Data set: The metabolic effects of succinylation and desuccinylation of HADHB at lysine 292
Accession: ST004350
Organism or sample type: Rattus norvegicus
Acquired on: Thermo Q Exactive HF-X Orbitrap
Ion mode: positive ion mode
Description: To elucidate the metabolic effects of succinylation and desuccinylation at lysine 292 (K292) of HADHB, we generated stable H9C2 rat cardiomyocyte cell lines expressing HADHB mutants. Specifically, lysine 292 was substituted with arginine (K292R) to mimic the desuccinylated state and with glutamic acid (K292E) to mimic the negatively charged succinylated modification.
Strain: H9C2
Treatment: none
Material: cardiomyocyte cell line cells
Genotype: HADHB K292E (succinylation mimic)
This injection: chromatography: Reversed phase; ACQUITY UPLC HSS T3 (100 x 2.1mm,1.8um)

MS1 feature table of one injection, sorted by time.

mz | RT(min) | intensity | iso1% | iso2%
593.3137 | 3.57 | 1.1e6 | - | -
114.0378 | 3.57 | 1.1e6 | - | -
281.1955 | 3.57 | 9.3e5 | - | -
669.5674 | 3.58 | 8.7e6 | 21 | -
670.3688 | 3.58 | 4.8e6 | - | -
585.8143 | 3.58 | 3.4e6 | - | -
585.6466 | 3.58 | 3.2e6 | 74 | -
705.6229 | 3.58 | 2.8e6 | 110 | -
836.9548 | 3.58 | 1.8e6 | 64 | -
585.4798 | 3.58 | 1.7e6 | - | -
706.3762 | 3.58 | 1.6e6 | - | -
514.6122 | 3.58 | 1.4e6 | - | -
702.9712 | 3.58 | 1.2e6 | - | -
303.1771 | 3.58 | 8.9e5 | - | -
634.8683 | 3.59 | 2.2e6 | 76 | -
837.2011 | 3.59 | 2.1e6 | - | -
658.0640 | 3.59 | 1.6e6 | - | -
152.0162 | 3.59 | 1.4e6 | - | -
155.1181 | 3.59 | 1.3e6 | - | -
519.9604 | 3.59 | 1.2e6 | - | -
576.3108 | 3.59 | 9.1e5 | - | -
309.1814 | 3.59 | 9.0e5 | - | -
271.1155 | 3.59 | 8.5e5 | - | -
670.1699 | 3.61 | 8.3e6 | - | -
621.3239 | 3.61 | 3.6e6 | - | -
403.9700 | 3.61 | 2.7e6 | - | -
403.7196 | 3.61 | 2.2e6 | 49 | -
709.0424 | 3.61 | 1.9e6 | 157 | -
528.6329 | 3.61 | 1.9e6 | 115 | -
180.6543 | 3.61 | 1.0e6 | - | -
272.1319 | 3.62 | 3.0e6 | - | -
608.3873 | 3.62 | 2.7e6 | 27 | -
709.6391 | 3.62 | 1.8e6 | - | -
407.8946 | 3.62 | 1.6e6 | - | -
710.3657 | 3.62 | 1.3e6 | - | -
767.7450 | 3.62 | 1.3e6 | - | -
257.1028 | 3.62 | 1.3e6 | - | -
440.7126 | 3.62 | 1.3e6 | - | -
659.5622 | 3.62 | 9.5e5 | - | -
798.4248 | 3.62 | 8.5e5 | - | -
123.0807 | 3.63 | 9.4e6 | 8 | -
255.1205 | 3.63 | 3.7e6 | - | -
672.3682 | 3.63 | 2.4e6 | 35 | -
181.1222 | 3.63 | 2.1e6 | - | -
588.1493 | 3.63 | 2.0e6 | 70 | -
657.9207 | 3.63 | 2.0e6 | - | -
624.9057 | 3.63 | 1.7e6 | - | -
424.6249 | 3.63 | 1.5e6 | - | -
673.1711 | 3.63 | 1.4e6 | - | -
83.0667 | 3.63 | 9.6e5 | - | -
181.6441 | 3.63 | 9.0e5 | - | -
506.2145 | 3.63 | 8.6e5 | - | -
672.7697 | 3.65 | 3.1e6 | - | -
655.3824 | 3.65 | 2.7e6 | 80 | -
424.8267 | 3.65 | 2.0e6 | - | -
625.1034 | 3.65 | 2.0e6 | - | -
398.7267 | 3.65 | 1.8e6 | 42 | -
495.2821 | 3.65 | 1.4e6 | - | -
877.4470 | 3.65 | 1.4e6 | - | -
586.5520 | 3.65 | 9.4e5 | - | -
622.8315 | 3.66 | 1.3e6 | 96 | -
747.3641 | 3.66 | 1.3e6 | - | -
533.0526 | 3.66 | 1.2e6 | - | -
586.8067 | 3.66 | 1.2e6 | - | -
658.2112 | 3.66 | 1.1e6 | - | -
532.7999 | 3.66 | 9.9e5 | - | -
427.9001 | 3.67 | 3.8e6 | 85 | -
436.1743 | 3.67 | 3.7e6 | - | -
672.5724 | 3.67 | 2.9e6 | - | -
375.2120 | 3.67 | 2.3e6 | - | -
587.9820 | 3.67 | 1.9e6 | 124 | -
163.0864 | 3.67 | 1.3e6 | - | -
620.9332 | 3.67 | 1.1e6 | - | -
614.3273 | 3.67 | 1.0e6 | - | -
147.0308 | 3.67 | 9.9e5 | - | -
194.1168 | 3.68 | 2.8e6 | - | -
537.9763 | 3.68 | 2.6e6 | 82 | -
641.3475 | 3.68 | 1.3e6 | - | -
313.1935 | 3.68 | 1.0e6 | - | -
95.0497 | 3.68 | 9.2e5 | - | -
809.8252 | 3.70 | 3.2e6 | - | -
683.8915 | 3.70 | 1.7e6 | - | -
599.8278 | 3.70 | 1.3e6 | - | -
536.2984 | 3.70 | 1.2e6 | - | -
538.6415 | 3.70 | 1.1e6 | - | -
137.0599 | 3.70 | 9.2e5 | - | -
523.9625 | 3.70 | 8.6e5 | - | -
809.2277 | 3.71 | 8.7e6 | - | -
809.6232 | 3.71 | 5.7e6 | - | -
523.3010 | 3.71 | 1.9e6 | 69 | -
594.3239 | 3.71 | 1.5e6 | - | -
652.4111 | 3.71 | 1.1e6 | - | -
173.1171 | 3.71 | 8.2e5 | - | -
530.2831 | 3.72 | 7.2e6 | 94 | -
809.4261 | 3.72 | 7.2e6 | - | -
172.1333 | 3.72 | 6.9e6 | - | -
809.0239 | 3.72 | 3.5e6 | 53 | -
562.3289 | 3.72 | 2.6e6 | 67 | -
447.6871 | 3.72 | 2.3e6 | 33 | -
708.5793 | 3.72 | 1.2e6 | - | -
345.1194 | 3.72 | 1.1e6 | - | -
552.2858 | 3.72 | 1.0e6 | - | -
600.0714 | 3.72 | 9.4e5 | 116 | -
153.0547 | 3.72 | 9.0e5 | - | -
894.3718 | 3.73 | 1.4e6 | - | -
512.3472 | 3.73 | 1.2e6 | - | -
257.1315 | 3.73 | 1.1e6 | - | -
646.3364 | 3.73 | 1.1e6 | - | -
812.2267 | 3.75 | 2.8e6 | - | -
812.0283 | 3.75 | 2.6e6 | - | -
623.8368 | 3.75 | 1.9e6 | 75 | -
590.3173 | 3.75 | 1.8e6 | 148 | -
708.7800 | 3.75 | 9.4e5 | - | -
812.4251 | 3.76 | 3.0e6 | - | -
600.3236 | 3.76 | 2.1e6 | 61 | -
478.1851 | 3.76 | 1.7e6 | - | -
271.1155 | 3.76 | 1.4e6 | - | -
812.6225 | 3.76 | 1.4e6 | - | -
804.9335 | 3.76 | 1.4e6 | - | -
811.8316 | 3.76 | 1.3e6 | - | -
639.8236 | 3.76 | 1.0e6 | 70 | -
342.2488 | 3.76 | 9.5e5 | - | -
681.6124 | 3.76 | 8.2e5 | - | -
629.3494 | 3.77 | 3.9e6 | 72 | -
590.4843 | 3.77 | 2.7e6 | 82 | -
118.0472 | 3.77 | 1.4e6 | - | -
516.2852 | 3.77 | 8.9e5 | - | -
96.9224 | 3.77 | 8.3e5 | - | -
204.1047 | 3.78 | 8.5e6 | 10 | -
604.3061 | 3.78 | 2.0e6 | 50 | -
450.2322 | 3.78 | 1.7e6 | 80 | -
604.0589 | 3.78 | 1.3e6 | 80 | -
539.2929 | 3.78 | 1.1e6 | - | -
515.1716 | 3.80 | 1.6e6 | - | -
439.2289 | 3.80 | 1.2e6 | 71 | -
329.1575 | 3.80 | 8.2e5 | - | -
593.1578 | 3.81 | 1.3e6 | - | -
254.9927 | 3.81 | 1.0e6 | - | -
169.0857 | 3.82 | 1.6e6 | - | -
647.8384 | 3.82 | 9.5e5 | - | -
259.2024 | 3.83 | 3.2e6 | - | -
369.1863 | 3.83 | 9.9e5 | - | -
683.3648 | 3.83 | 9.7e5 | - | -
621.8251 | 3.83 | 8.7e5 | - | -
458.7953 | 3.83 | 8.5e5 | - | -
575.2879 | 3.85 | 6.9e6 | 29 | -
690.6232 | 3.85 | 3.5e6 | 103 | -
597.2654 | 3.85 | 2.9e6 | 35 | -
835.7884 | 3.85 | 1.3e6 | 154 | -
486.2370 | 3.85 | 1.3e6 | - | -
663.0637 | 3.85 | 1.0e6 | 49 | -
592.3133 | 3.85 | 8.7e5 | - | -
518.9641 | 3.85 | 8.7e5 | - | -
290.1426 | 3.86 | 1.7e6 | - | -
502.1307 | 3.86 | 9.2e5 | - | -
737.4100 | 3.86 | 9.0e5 | - | -
662.8111 | 3.86 | 8.3e5 | 106 | -
769.7239 | 3.86 | 8.2e5 | - | -
339.0929 | 3.87 | 3.4e6 | - | -
535.2944 | 3.87 | 1.2e6 | - | -
165.0911 | 3.87 | 1.0e6 | - | -
468.0913 | 3.87 | 9.0e5 | - | -
611.8161 | 3.87 | 8.6e5 | - | -
94.5464 | 3.87 | 8.5e5 | - | -
439.2014 | 3.88 | 1.3e6 | - | -
111.0805 | 3.90 | 3.3e6 | - | -
153.0913 | 3.90 | 2.1e6 | - | -
695.2926 | 3.90 | 1.1e6 | 132 | -
188.1280 | 3.90 | 9.5e5 | - | -
273.1671 | 3.91 | 2.4e6 | - | -
251.1862 | 3.91 | 2.1e6 | - | -
271.1515 | 3.91 | 1.2e6 | - | -
213.1483 | 3.91 | 8.9e5 | - | -
128.1072 | 3.92 | 2.3e6 | - | -
691.3923 | 3.92 | 9.6e5 | - | -
417.2391 | 3.92 | 9.2e5 | - | -
478.1659 | 3.93 | 1.1e6 | - | -
313.1931 | 3.93 | 8.3e5 | - | -
610.8018 | 3.93 | 8.3e5 | - | -
417.6755 | 3.95 | 1.1e6 | - | -
532.1430 | 3.95 | 1.1e6 | - | -
331.1090 | 3.95 | 9.6e5 | - | -
560.2289 | 3.95 | 8.9e5 | - | -
873.9449 | 3.96 | 4.0e6 | 78 | -
646.8315 | 3.96 | 2.3e6 | 100 | -
472.1733 | 3.96 | 1.9e6 | - | -
669.3358 | 3.96 | 1.6e6 | - | -
434.1957 | 3.96 | 1.6e6 | - | -
396.1469 | 3.96 | 1.1e6 | - | -
733.9161 | 3.96 | 1.1e6 | - | -
131.0857 | 3.97 | 1.9e6 | - | -
835.2526 | 3.97 | 1.6e6 | - | -
360.2005 | 3.97 | 8.8e5 | - | -
187.0455 | 3.98 | 1.8e6 | - | -
721.3842 | 4.00 | 1.6e6 | - | -
299.1874 | 4.00 | 1.2e6 | - | -
187.0839 | 4.00 | 1.1e6 | - | -
528.3287 | 4.00 | 1.1e6 | - | -
271.1153 | 4.01 | 1.6e6 | - | -
142.1226 | 4.01 | 1.5e6 | - | -
